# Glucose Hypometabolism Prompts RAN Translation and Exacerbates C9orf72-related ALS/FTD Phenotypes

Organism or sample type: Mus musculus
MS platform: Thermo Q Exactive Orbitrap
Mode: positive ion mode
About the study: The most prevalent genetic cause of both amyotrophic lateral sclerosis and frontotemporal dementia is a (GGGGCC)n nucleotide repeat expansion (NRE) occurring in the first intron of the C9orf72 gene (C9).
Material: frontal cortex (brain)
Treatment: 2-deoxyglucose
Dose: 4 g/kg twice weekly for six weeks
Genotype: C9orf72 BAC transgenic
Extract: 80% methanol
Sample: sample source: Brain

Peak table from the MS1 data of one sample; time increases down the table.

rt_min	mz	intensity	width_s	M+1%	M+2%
7.54	117.066	5.2e4	15	-	-
7.54	159.091	5.2e4	14	-	-
7.54	337.161	5.2e4	13	-	-
7.54	162.112	5.0e4	21	-	-
7.54	330.162	4.9e4	16	-	-
7.54	304.174	4.3e4	38	-	-
7.54	376.143	3.8e4	10	-	-
7.54	113.047	3.7e4	8	-	-
7.54	191.164	3.7e4	27	-	-
7.54	255.144	3.0e4	11	-	-
7.56	268.103	2.8e5	18	12	-
7.56	158.081	1.6e5	13	-	-
7.56	222.004	1.4e5	19	-	-
7.56	102.055	1.3e5	80	-	-
7.56	244.079	1.2e5	13	-	-
7.56	151.058	1.1e5	11	-	-
7.56	329.128	9.8e4	10	-	-
7.56	194.022	7.2e4	6	-	-
7.56	222.097	7.1e4	20	-	-
7.56	282.048	6.9e4	11	-	-
7.56	144.080	5.6e4	16	-	-
7.56	307.146	5.2e4	14	-	-
7.56	118.065	5.1e4	18	-	-
7.56	208.990	4.5e4	19	-	-
7.56	153.077	4.5e4	18	-	-
7.56	217.118	4.3e4	10	-	-
7.56	450.159	4.1e4	11	-	-
7.56	207.078	3.8e4	20	-	-
7.56	294.154	3.1e4	20	-	-
7.56	443.182	3.0e4	13	-	-
7.58	104.053	3.4e5	10	-	-
7.58	224.112	1.2e5	14	-	-
7.58	208.063	8.7e4	11	-	-
7.58	191.084	7.7e4	10	-	-
7.58	194.102	7.1e4	18	-	-
7.58	175.107	6.5e4	12	-	-
7.58	104.992	5.7e4	26	-	-
7.58	104.107	5.7e4	25	-	-
7.58	239.101	5.7e4	6	-	-
7.58	151.055	5.2e4	11	-	-
7.58	137.107	4.4e4	20	-	-
7.58	111.091	4.4e4	22	-	-
7.58	229.118	4.3e4	16	-	-
7.58	132.065	3.9e4	19	-	-
7.58	176.091	3.5e4	15	-	-
7.58	140.081	3.2e4	19	-	-
7.58	146.019	3.2e4	22	-	-
7.58	385.255	3.2e4	13	-	-
7.60	188.128	1.6e5	15	-	-
7.60	172.116	9.5e4	63	-	-
7.60	181.096	6.7e4	20	-	-
7.60	503.214	4.4e4	6	-	-
7.60	153.066	4.1e4	19	-	-
7.60	84.057	3.8e4	20	-	-
7.60	210.112	3.7e4	15	-	-
7.60	185.092	3.5e4	25	-	-
7.62	385.074	5.6e4	7	-	-
7.62	230.139	5.0e4	34	-	-
7.62	158.012	3.7e4	16	-	-
7.64	73.039	2.4e5	5	-	-
7.64	211.112	1.6e5	7	-	-
7.64	448.189	1.5e5	9	-	-
7.64	329.621	1.2e5	5	-	-
7.64	160.108	6.9e4	19	-	-
7.64	195.112	5.2e4	11	-	-
7.64	340.144	5.1e4	12	-	-
7.64	157.133	4.7e4	31	-	-
7.64	174.148	4.4e4	26	-	-
7.64	306.190	3.7e4	11	-	-
7.64	106.065	3.4e4	20	-	-
7.64	112.039	3.4e4	33	-	-
7.66	207.123	1.7e5	60	-	-
7.66	283.139	1.6e5	10	-	-
7.66	318.162	7.1e4	9	-	-
7.66	206.991	6.8e4	27	-	-
7.66	208.133	6.6e4	21	-	-
7.66	329.004	5.7e4	10	-	-
7.66	153.102	5.7e4	22	-	-
7.66	160.133	5.4e4	21	-	-
7.66	359.239	5.3e4	11	-	-
7.66	437.053	4.0e4	5	-	-
7.66	684.201	3.8e4	25	-	-
7.66	513.185	3.7e4	5	-	-
7.66	230.230	3.5e4	18	-	-
7.66	199.107	3.4e4	19	-	-
7.69	371.150	4.3e5	24	11	-
7.69	507.168	2.7e5	23	-	-
7.69	438.173	2.3e5	25	-	-
7.69	168.065	1.6e5	18	-	-
7.69	96.044	9.7e4	46	-	-
7.69	635.278	7.6e4	10	-	-
7.69	203.102	7.3e4	15	-	-
7.69	271.074	6.9e4	27	-	-
7.69	136.112	6.1e4	66	-	-
7.69	327.007	5.4e4	16	-	-
7.71	129.102	3.2e5	12	-	-
7.71	213.123	2.4e5	54	-	-
7.71	262.175	2.4e5	12	-	-
7.71	148.060	2.0e5	17	-	-
7.71	196.096	1.2e5	16	-	-
7.71	154.133	8.3e4	13	-	-
7.71	839.374	7.1e4	6	-	-
7.71	110.060	6.4e4	36	-	-
7.71	128.082	6.1e4	26	-	-
7.71	186.076	6.0e4	20	-	-
7.71	164.081	4.4e4	17	-	-
7.73	148.042	1.5e5	16	-	-
7.73	205.123	1.3e5	16	-	-
7.73	190.107	1.2e5	44	-	-
7.73	309.137	7.9e4	15	-	-
7.73	261.180	6.0e4	26	-	-
7.73	145.061	5.0e4	13	-	-
7.73	227.176	5.0e4	23	-	-
7.73	145.133	5.0e4	7	-	-
7.75	205.117	4.5e5	13	-	-
7.75	231.133	1.5e5	11	-	-
7.75	145.079	1.3e5	16	-	-
7.75	296.109	1.1e5	12	-	-
7.75	398.158	8.8e4	6	-	-
7.75	491.190	8.3e4	22	-	-
7.75	428.675	8.3e4	18	-	-
7.75	420.185	6.8e4	12	-	-
7.75	122.060	5.6e4	21	-	-
7.77	198.123	5.5e5	13	11	-
7.77	428.174	3.3e5	16	-	-
7.77	244.056	3.0e5	18	-	-
7.77	416.191	2.9e5	10	-	-
7.77	287.094	2.0e5	22	-	-
7.77	318.137	1.6e5	16	-	-
7.77	214.090	1.4e5	45	-	-
7.77	278.193	1.4e5	12	-	-
7.77	326.626	1.2e5	13	-	-
7.77	150.077	1.0e5	19	-	-
7.77	264.153	1.0e5	13	-	-
7.77	632.270	7.5e4	10	39	-
7.77	165.113	7.3e4	6	-	-
7.77	246.061	7.1e4	13	-	-
7.77	424.201	6.9e4	8	-	-
7.77	117.042	3.2e4	7	-	-
7.79	817.393	2.4e5	11	27	-
7.79	162.098	2.2e5	14	-	-
7.79	613.296	2.1e5	10	-	-
7.79	553.264	9.6e4	16	-	-
7.79	344.159	9.3e4	12	-	-
7.79	530.222	8.0e4	12	-	-
7.79	131.081	7.2e4	7	-	-
7.79	127.050	5.4e4	6	-	-
7.81	194.061	6.7e4	11	-	-
7.81	163.055	6.4e4	11	-	-
7.81	75.100	5.3e4	10	-	-
7.83	134.069	3.6e5	16	-	-
7.83	157.072	2.5e5	14	-	-
7.83	224.579	1.4e5	13	-	-
7.83	202.122	1.2e5	98	-	-
7.83	243.046	1.1e5	18	-	-
7.83	116.042	6.1e4	6	-	-
7.83	433.186	5.8e4	10	-	-
7.85	148.096	5.4e5	20	5	-
7.85	167.053	4.7e5	23	-	-
7.85	188.077	2.2e5	13	-	-
7.85	350.172	1.6e5	13	-	-
7.85	216.089	1.3e5	14	-	-
7.85	117.048	8.9e4	8	-	-
7.85	205.062	5.7e4	16	-	-
7.85	318.637	5.4e4	14	-	-
7.87	213.098	2.0e5	52	-	-
7.87	146.165	1.6e5	38	-	-
7.87	227.067	1.3e5	22	-	-
7.87	334.182	9.0e4	8	-	-
7.87	158.165	8.5e4	29	-	-
7.87	167.081	8.5e4	60	-	-
7.87	174.112	6.9e4	13	-	-
7.87	124.112	6.6e4	18	-	-
7.87	407.183	5.3e4	11	-	-
7.87	120.055	5.2e4	30	-	-
7.87	330.059	5.0e4	8	-	-
7.87	99.055	4.9e4	23	-	-
7.87	439.211	4.5e4	11	-	-
7.89	95.060	5.4e5	24	-	-
7.89	235.114	5.0e5	13	8	-
7.89	113.107	4.1e5	17	6	-
7.89	79.029	1.5e5	102	-	-
7.89	161.107	1.1e5	32	-	-
7.89	361.168	3.9e4	19	-	-
7.89	224.127	3.9e4	19	-	-
7.89	375.209	3.3e4	17	-	-
7.91	212.127	2.7e5	25	-	-
7.91	218.107	8.2e4	11	-	-
7.91	273.070	7.4e4	10	-	-
7.91	216.122	7.3e4	12	-	-
7.91	227.112	7.2e4	22	-	-
7.91	180.102	7.1e4	43	-	-
7.91	151.086	6.9e4	23	-	-
7.91	461.192	6.5e4	8	-	-
7.91	251.138	5.3e4	12	-	-
7.91	266.149	4.7e4	8	-	-
7.91	276.125	3.7e4	8	-	-
7.93	155.081	1.6e5	18	-	-
7.93	224.112	1.0e5	11	-	-
7.93	173.091	6.3e4	18	-	-
